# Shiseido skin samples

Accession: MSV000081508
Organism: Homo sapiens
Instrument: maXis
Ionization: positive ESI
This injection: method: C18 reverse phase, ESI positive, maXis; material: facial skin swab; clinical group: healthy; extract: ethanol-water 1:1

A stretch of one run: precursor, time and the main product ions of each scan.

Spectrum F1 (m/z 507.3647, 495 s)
mz,intensity
91.050,12
177.133,21
195.120,27
207.103,23
251.134,23
275.225,20
311.288,14
425.226,5
444.729,12
449.171,19
469.908,17
505.133,37
505.457,17
507.367,100

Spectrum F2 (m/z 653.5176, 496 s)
mz,intensity
129.091,34
131.110,100
145.125,75
146.120,34
149.116,92
151.001,37
203.161,55
205.146,36
221.179,50
275.222,89
413.313,39
437.230,45
496.595,38
574.834,34

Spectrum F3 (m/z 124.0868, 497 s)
mz,intensity
123.090,12
124.087,100
124.508,1

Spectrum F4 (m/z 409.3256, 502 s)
mz,intensity
107.084,3
181.192,11
301.140,9
329.257,8
333.893,9
409.327,100

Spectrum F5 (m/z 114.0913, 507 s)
mz,intensity
86.076,24
114.090,100

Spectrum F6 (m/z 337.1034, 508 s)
mz,intensity
251.238,20
256.257,4
295.110,4
335.220,17
337.104,100

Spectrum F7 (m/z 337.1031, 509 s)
mz,intensity
90.932,3
167.919,12
209.192,17
279.266,11
293.175,5
337.105,100

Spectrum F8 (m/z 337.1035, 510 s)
mz,intensity
80.951,19
123.114,12
169.118,14
200.861,11
203.045,10
213.045,21
219.208,4
273.192,15
300.258,11
302.223,23
303.299,7
321.236,15
335.297,13
337.107,100

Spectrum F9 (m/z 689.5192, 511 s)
mz,intensity
117.073,30
147.097,31
159.136,29
175.132,45
190.900,25
227.199,67
358.335,30
475.042,25
565.382,44
599.860,37
604.680,26
686.832,36
687.818,26
689.510,100

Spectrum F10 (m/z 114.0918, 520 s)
mz,intensity
110.601,21
114.092,100

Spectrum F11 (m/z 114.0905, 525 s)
mz,intensity
113.072,15
114.052,16
114.091,100

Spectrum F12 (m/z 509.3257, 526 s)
mz,intensity
89.061,26
103.039,21
290.850,17
314.816,15
327.250,69
328.254,12
328.293,19
349.254,16
413.828,14
493.349,100
494.302,6
494.348,15
507.383,12
509.323,60

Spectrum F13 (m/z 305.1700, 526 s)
mz,intensity
99.117,89
100.119,66
128.112,49
171.030,61
189.001,53
215.061,83
217.051,50
229.053,66
232.022,64
233.070,53
260.077,58
277.157,100
287.292,63
290.145,61

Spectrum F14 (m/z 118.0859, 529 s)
mz,intensity
99.509,8
118.087,100

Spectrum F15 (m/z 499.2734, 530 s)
mz,intensity
158.910,19
158.962,11
164.951,15
191.105,16
270.314,20
280.061,10
283.235,14
284.814,32
294.106,13
361.185,23
366.162,13
424.227,13
497.344,9
499.271,100

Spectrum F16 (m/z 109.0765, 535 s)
mz,intensity
100.508,3
109.076,100

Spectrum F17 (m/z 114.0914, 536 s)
mz,intensity
114.028,20
114.052,13
114.091,100
114.280,5

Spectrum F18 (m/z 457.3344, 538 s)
mz,intensity
221.121,7
256.123,6
257.172,4
329.226,3
342.793,7
383.306,7
387.268,10
388.241,9
399.261,7
402.324,7
411.368,3
454.809,6
455.354,5
457.333,100

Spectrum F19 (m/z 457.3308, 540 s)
mz,intensity
81.029,13
95.047,7
124.090,9
145.121,14
227.127,8
257.188,10
309.276,13
329.226,15
330.241,10
401.284,11
412.117,10
455.337,9
455.380,11
457.335,100

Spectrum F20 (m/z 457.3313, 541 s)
mz,intensity
97.098,8
129.088,8
191.907,8
338.139,6
347.173,7
362.297,4
365.992,7
387.276,15
391.965,4
400.279,5
412.367,5
413.253,8
454.365,7
457.333,100

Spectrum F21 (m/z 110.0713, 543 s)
mz,intensity
109.078,41
110.073,100
110.231,3

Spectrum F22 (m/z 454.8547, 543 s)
mz,intensity
158.081,98
200.892,54
204.160,100
306.911,75
313.230,85
316.029,81
361.286,65
384.270,22
385.289,62
399.268,99
401.277,71

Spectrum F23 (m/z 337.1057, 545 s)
mz,intensity
124.050,20
158.960,3
226.212,13
261.147,14
280.962,15
294.907,8
301.143,16
335.219,8
337.102,100

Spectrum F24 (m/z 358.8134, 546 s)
mz,intensity
80.948,14
107.968,17
137.064,20
190.902,100
312.213,14

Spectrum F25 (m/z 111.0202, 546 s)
mz,intensity
100.012,100
100.034,17
101.014,77

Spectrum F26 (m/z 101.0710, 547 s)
mz,intensity
100.072,13
101.069,100
101.098,15

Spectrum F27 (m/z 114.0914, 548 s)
mz,intensity
113.109,10
114.065,12
114.092,100
114.246,2
114.364,3

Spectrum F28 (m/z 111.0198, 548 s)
mz,intensity
109.019,100

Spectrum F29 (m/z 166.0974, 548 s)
mz,intensity
124.086,82
149.056,70
149.086,100
149.811,45

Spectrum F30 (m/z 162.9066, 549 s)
mz,intensity
84.947,21
116.949,45
162.905,100

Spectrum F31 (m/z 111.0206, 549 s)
mz,intensity
106.012,100

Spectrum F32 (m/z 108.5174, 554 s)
mz,intensity
99.964,35
108.519,100

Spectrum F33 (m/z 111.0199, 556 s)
mz,intensity
99.889,100

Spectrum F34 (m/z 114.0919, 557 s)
mz,intensity
96.077,12
114.092,100

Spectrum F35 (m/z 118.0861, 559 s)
mz,intensity
117.958,13
118.086,100

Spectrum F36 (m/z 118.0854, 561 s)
mz,intensity
117.960,15
118.086,100

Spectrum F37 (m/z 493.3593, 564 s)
mz,intensity
113.097,16
158.962,25
177.046,11
253.041,17
257.168,8
279.838,9
345.833,12
381.174,12
383.284,10
455.350,8
456.004,15
459.323,12
477.467,10
493.362,100

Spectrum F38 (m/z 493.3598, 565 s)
mz,intensity
95.034,9
132.982,14
190.901,9
206.107,12
208.909,12
280.013,11
311.324,16
326.878,13
365.190,10
384.104,11
401.305,12
434.809,14
471.353,10
493.358,100

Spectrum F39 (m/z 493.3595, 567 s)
mz,intensity
95.052,14
158.963,8
184.890,8
198.153,11
208.914,8
221.137,9
221.196,10
241.145,8
329.002,11
339.282,12
375.216,9
401.287,9
465.779,8
493.360,100

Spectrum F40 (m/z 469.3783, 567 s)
mz,intensity
80.950,10
104.968,6
135.051,7
203.033,12
204.176,12
224.074,10
287.177,16
288.173,8
324.140,9
342.766,8
362.828,8
381.803,10
433.346,9
469.380,100

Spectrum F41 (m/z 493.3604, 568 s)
mz,intensity
124.122,11
145.117,9
158.962,8
191.901,6
248.074,9
249.075,8
257.167,10
281.060,5
299.117,6
310.305,6
337.805,7
402.351,7
426.790,8
493.360,100

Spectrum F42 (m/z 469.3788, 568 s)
mz,intensity
138.103,12
159.032,9
223.128,13
230.994,15
281.270,7
287.177,33
293.130,8
341.247,13
429.095,9
430.045,12
452.046,11
463.106,6
467.360,7
469.381,100

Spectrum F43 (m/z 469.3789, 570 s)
mz,intensity
90.976,23
129.090,12
217.052,13
275.212,10
277.026,10
284.812,17
287.176,10
298.845,12
300.080,12
336.254,16
355.888,21
467.353,9
467.744,8
469.374,100

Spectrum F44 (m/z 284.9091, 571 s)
mz,intensity
89.062,54
158.964,37
163.047,13
207.010,38
218.882,39
219.938,33
233.895,37
251.906,48
261.894,93
262.179,6
267.146,31
279.903,100
282.709,11

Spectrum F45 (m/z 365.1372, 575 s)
mz,intensity
158.962,20
228.884,21
296.857,20
324.133,17
329.918,12
348.309,4
365.136,100

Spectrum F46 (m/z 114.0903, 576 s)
mz,intensity
114.064,16
114.092,100
114.321,9
114.446,5

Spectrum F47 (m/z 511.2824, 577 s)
mz,intensity
142.938,100
169.915,14
190.970,11
193.204,13
208.955,14
223.982,15
282.815,13
296.987,9
343.188,10
469.371,28
470.377,25
471.387,9
509.573,14
511.277,32

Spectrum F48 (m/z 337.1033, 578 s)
mz,intensity
158.961,5
170.027,12
190.899,23
222.927,6
269.003,14
275.203,7
276.155,7
335.156,10
337.106,100

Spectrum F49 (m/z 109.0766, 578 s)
mz,intensity
109.077,100

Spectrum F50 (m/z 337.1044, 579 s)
mz,intensity
208.912,9
235.059,14
250.114,2
253.068,17
277.145,18
335.193,12
337.107,100

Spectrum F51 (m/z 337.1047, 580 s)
mz,intensity
151.095,14
290.139,19
291.988,10
321.280,19
335.175,15
335.257,19
337.104,100

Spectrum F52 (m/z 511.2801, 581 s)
mz,intensity
109.111,8
142.939,100
175.034,10
253.257,8
254.243,14
281.294,19
282.276,8
311.318,10
343.827,9
367.971,8
369.361,8
375.793,7
494.192,8
509.497,26

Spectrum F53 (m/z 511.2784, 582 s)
mz,intensity
142.939,100
144.936,30
160.948,21
253.255,14
254.257,14
255.253,22
281.292,12
282.273,28
283.273,12
327.341,22
465.784,14
495.334,19
509.497,68
511.282,30

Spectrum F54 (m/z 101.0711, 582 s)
mz,intensity
101.070,100

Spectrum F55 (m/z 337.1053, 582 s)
mz,intensity
135.000,15
179.104,11
191.890,11
230.859,9
318.962,12
319.288,12
325.862,3
335.235,2
337.105,100

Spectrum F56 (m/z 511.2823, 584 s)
mz,intensity
108.086,10
142.938,100
160.948,18
254.246,13
271.244,10
282.277,20
310.035,9
310.317,10
314.115,10
327.345,11
471.401,11
485.679,10
498.193,15
511.282,15

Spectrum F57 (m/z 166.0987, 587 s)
mz,intensity
125.084,100
149.107,63

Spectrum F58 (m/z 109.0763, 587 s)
mz,intensity
108.080,48
109.076,100

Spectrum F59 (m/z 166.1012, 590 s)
mz,intensity
124.089,65
125.075,48
140.085,49
141.070,34
166.100,100

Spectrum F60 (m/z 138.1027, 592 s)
mz,intensity
137.100,14
137.208,4
138.058,11
138.104,100

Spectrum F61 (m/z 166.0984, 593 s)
mz,intensity
99.091,23
124.086,72
125.083,100

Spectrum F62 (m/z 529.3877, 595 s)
mz,intensity
190.902,23
226.953,22
227.096,11
250.860,10
253.878,9
293.270,16
294.930,12
326.936,10
362.938,16
377.003,8
459.131,9
509.395,11
511.280,9
529.395,100

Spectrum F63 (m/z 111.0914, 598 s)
mz,intensity
88.022,3
111.092,100

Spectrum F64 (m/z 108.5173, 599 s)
mz,intensity
74.939,91
87.003,61
87.997,21
88.023,45
89.010,27
89.961,36
90.946,27
91.030,37
97.009,78
98.013,100
98.962,36
99.011,24
100.011,51
101.010,26

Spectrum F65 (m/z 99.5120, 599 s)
mz,intensity
79.017,39
83.937,19
84.943,5
87.002,13
88.006,85
88.023,62
89.001,17
97.008,50
97.027,100
97.955,11
98.006,47

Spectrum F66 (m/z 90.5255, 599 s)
mz,intensity
79.018,12
88.003,6
88.023,100

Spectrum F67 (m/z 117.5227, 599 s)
mz,intensity
98.970,19
100.025,100
108.960,70

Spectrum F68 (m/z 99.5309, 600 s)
mz,intensity
77.999,5
79.018,23
87.004,23
88.023,100
96.010,18
97.007,5
97.028,54
98.011,6
98.025,5

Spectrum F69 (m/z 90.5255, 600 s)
mz,intensity
77.004,13
79.017,61
87.005,18
88.024,100
